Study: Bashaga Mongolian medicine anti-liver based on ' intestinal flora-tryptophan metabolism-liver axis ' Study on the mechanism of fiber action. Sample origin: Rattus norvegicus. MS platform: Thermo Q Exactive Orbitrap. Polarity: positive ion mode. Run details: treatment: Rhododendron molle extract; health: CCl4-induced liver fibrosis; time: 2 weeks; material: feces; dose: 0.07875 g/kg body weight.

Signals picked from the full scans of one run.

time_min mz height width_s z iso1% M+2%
3.57 484.302 1.1e6 13 - - -
3.57 147.117 1.1e6 23 - - -
3.57 324.089 9.3e5 11 - - -
3.57 466.292 8.7e5 19 - - -
3.57 407.793 8.3e5 8 - - -
3.57 256.118 6.6e5 8 - - -
3.57 780.454 6.6e5 8 - - -
3.57 221.081 6.4e5 15 - - -
3.57 166.991 5.7e5 55 - - -
3.57 175.112 4.6e5 30 - - -
3.57 459.344 4.5e5 15 - - -
3.57 409.272 4.3e5 52 - - -
3.57 667.298 4.1e5 13 - - -
3.57 165.128 3.5e5 28 - - -
3.57 125.060 3.2e5 13 - - -
3.57 181.978 2.7e5 13 - - -
3.57 368.243 2.1e5 13 - - -
3.61 302.565 2.4e6 10 3 54 -
3.61 133.101 1.7e6 15 - - -
3.61 611.344 1.6e6 13 1 33 -
3.61 225.112 1.3e6 10 - - -
3.61 464.335 1.1e6 8 - - -
3.61 207.102 7.8e5 13 - - -
3.61 307.165 5.8e5 13 - - -
3.61 365.254 5.4e5 8 - - -
3.61 243.123 5.2e5 19 - - -
3.61 265.105 4.2e5 8 - - -
3.61 117.070 4.1e5 36 - - -
3.61 283.154 4.1e5 32 - - -
3.61 265.191 3.8e5 8 - - -
3.61 174.055 2.8e5 19 - - -
3.61 377.290 2.6e5 13 - - -
3.61 417.282 2.4e5 11 - - -
3.61 177.091 2.3e5 45 - - -
3.64 394.280 1.9e6 11 - - -
3.64 179.107 1.7e6 11 - - -
3.64 450.296 1.7e6 11 - - -
3.64 338.069 1.6e6 13 - - -
3.64 275.055 8.0e5 8 - - -
3.64 330.264 7.6e5 15 - - -
3.64 151.112 7.6e5 13 - - -
3.64 209.154 7.4e5 13 - - -
3.64 219.138 7.2e5 45 - - -
3.64 165.091 7.1e5 13 - - -
3.64 266.139 6.7e5 8 - - -
3.64 161.096 6.2e5 15 - - -
3.64 265.144 5.9e5 15 - - -
3.64 137.096 5.6e5 32 - - -
3.64 227.164 4.7e5 10 - - -
3.64 163.148 4.4e5 8 - - -
3.64 147.081 4.0e5 45 - - -
3.64 155.070 3.8e5 10 - - -
3.64 189.091 3.8e5 36 - - -
3.64 249.112 3.8e5 43 - - -
3.64 379.306 3.8e5 8 - - -
3.64 191.070 3.4e5 45 - - -
3.64 191.143 3.1e5 26 - - -
3.64 291.171 3.0e5 8 - - -
3.64 115.055 2.9e5 19 - - -
3.68 187.148 2.4e6 8 - - -
3.68 145.101 2.4e6 11 - - -
3.68 231.138 1.8e6 11 - - -
3.68 223.169 1.5e6 8 - - -
3.68 415.319 1.3e6 36 1 25 -
3.68 303.170 1.2e6 11 - - -
3.68 306.137 1.2e6 8 - - -
3.68 115.076 1.1e6 6 - - -
3.68 175.148 1.1e6 8 - - -
3.68 249.076 1.0e6 8 - - -
3.68 269.175 9.7e5 17 - - -
3.68 521.395 9.4e5 8 - - -
3.68 161.133 9.0e5 13 - - -
3.68 131.086 8.9e5 30 - - -
3.68 625.359 8.7e5 11 - - -
3.68 237.149 8.5e5 30 - - -
3.68 216.139 8.5e5 8 - - -
3.68 158.191 8.4e5 11 - - -
3.68 193.050 7.8e5 6 - - -
3.68 673.285 7.1e5 13 - - -
3.68 235.133 6.8e5 23 - - -
3.68 617.330 6.8e5 8 - - -
3.68 390.285 6.4e5 8 - - -
3.68 532.270 6.0e5 11 - - -
3.68 293.186 6.0e5 15 - - -
3.68 255.159 5.8e5 19 - - -
3.68 149.096 5.6e5 32 - - -
3.68 446.295 5.4e5 17 - - -
3.68 285.170 5.1e5 8 - - -
3.68 225.076 5.0e5 36 - - -
3.68 135.081 4.4e5 28 - - -
3.68 247.133 4.0e5 28 - - -
3.68 271.097 3.6e5 11 - - -
3.68 153.091 3.6e5 36 - - -
3.68 157.101 3.5e5 65 - - -
3.68 189.127 3.4e5 51 - - -
3.68 355.248 3.3e5 28 - - -
3.68 107.086 3.2e5 21 - - -
3.68 261.149 3.0e5 30 - - -
3.68 384.238 2.9e5 15 - - -
3.68 195.102 2.9e5 15 - - -
3.68 201.128 2.8e5 10 - - -
3.68 143.086 2.7e5 13 - - -
3.68 425.266 2.7e5 17 - - -
3.68 129.070 2.6e5 19 - - -
3.68 455.351 2.1e5 17 - - -
3.71 191.082 2.5e6 8 - - -
3.71 219.065 2.4e6 11 - - -
3.71 175.076 1.7e6 11 - - -
3.71 234.207 1.7e6 6 - - -
3.71 341.102 1.5e6 19 - - -
3.71 591.318 1.5e6 11 - - -
3.71 167.070 1.4e6 39 - - -
3.71 331.118 1.0e6 19 - - -
3.71 365.196 9.2e5 17 - - -
3.71 385.220 8.8e5 19 - - -
3.71 313.237 8.7e5 17 - - -
3.71 435.286 8.4e5 17 - - -
3.71 361.165 6.8e5 13 - - -
3.71 562.458 6.0e5 8 - - -
3.71 424.305 5.5e5 11 - - -
3.71 253.144 5.1e5 28 - - -
3.71 371.113 5.1e5 13 - - -
3.71 363.217 4.4e5 41 - - -
3.71 345.228 3.7e5 19 - - -
3.71 223.133 3.4e5 43 - - -
3.71 139.076 3.2e5 28 - - -
3.71 271.154 2.5e5 26 - - -
3.75 345.243 1.5e6 13 - - -
3.75 205.086 8.4e5 23 - - -
3.75 371.241 7.9e5 15 - - -
3.75 347.113 5.9e5 15 - - -
3.75 347.186 4.0e5 22 - - -
3.75 350.242 2.2e5 26 - - -
3.79 385.037 2.0e6 11 - - -
3.79 327.232 1.5e6 13 - - -
3.79 426.064 1.4e6 11 - - -
3.79 149.060 1.3e6 17 - - -
3.79 205.550 1.2e6 9 - - -
3.79 398.310 1.1e6 13 - - -
3.79 323.197 8.9e5 9 - - -
3.79 168.102 8.5e5 9 - - -
3.79 331.248 6.7e5 13 - - -
3.79 195.066 6.6e5 15 - - -
3.79 349.259 6.0e5 15 - - -
3.79 335.186 5.8e5 11 - - -
3.79 448.280 5.1e5 11 - - -
3.79 208.097 4.3e5 19 - - -
3.79 133.065 4.0e5 39 - - -
3.79 183.102 2.6e5 19 - - -
3.82 348.145 2.4e6 11 - - -
3.82 309.206 2.2e6 21 1 22 -
3.82 422.276 2.0e6 11 - - -
3.82 291.196 1.8e6 43 1 23 -
3.82 177.055 1.7e6 13 - - -
3.82 197.081 1.3e6 6 - - -
3.82 137.060 1.2e6 37 - - -
3.82 151.076 9.5e5 11 - - -
3.82 530.315 9.3e5 13 - - -
3.82 383.205 8.5e5 15 - - -
3.82 123.044 8.1e5 13 - - -
3.82 307.191 7.6e5 28 - - -
3.82 273.167 7.5e5 9 - - -
3.82 279.159 6.9e5 90 - - -
3.82 353.100 6.8e5 9 - - -
3.82 336.253 6.2e5 9 - - -
3.82 436.269 5.9e5 11 - - -
3.82 432.296 5.9e5 13 - - -
3.82 325.201 5.6e5 36 - - -
3.82 297.169 4.9e5 26 - - -
3.82 289.180 4.8e5 28 - - -
3.82 407.205 4.3e5 22 - - -
3.82 465.321 4.2e5 69 - - -
3.82 627.339 4.1e5 24 - - -
3.82 263.164 4.1e5 49 - - -
3.82 440.321 3.9e5 11 - - -
3.82 357.243 3.6e5 32 - - -
3.82 245.154 3.4e5 32 - - -
3.82 277.144 3.1e5 22 - - -
3.82 217.123 2.9e5 30 - - -
3.82 357.206 2.3e5 17 - - -
3.82 399.146 2.2e5 13 - - -
3.86 311.222 2.6e6 13 1 17 -
3.86 393.275 2.5e6 11 - - -
3.86 329.232 1.1e6 11 - - -
3.86 349.238 9.0e5 34 - - -
3.86 391.139 7.9e5 9 - - -
3.86 351.216 7.7e5 65 - - -
3.86 304.191 7.3e5 9 - - -
3.86 251.128 6.1e5 13 - - -
3.86 317.211 5.2e5 39 - - -
3.86 413.121 5.2e5 13 - - -
3.86 273.185 5.1e5 58 - - -
3.86 427.231 4.6e5 19 - - -
3.86 409.221 4.0e5 32 - - -
3.86 329.211 3.8e5 28 - - -
3.86 425.215 3.5e5 28 - - -
3.86 205.123 3.2e5 51 - - -
3.86 123.081 2.9e5 66 - - -
3.86 361.238 2.9e5 24 - - -
3.86 305.175 2.8e5 39 - - -
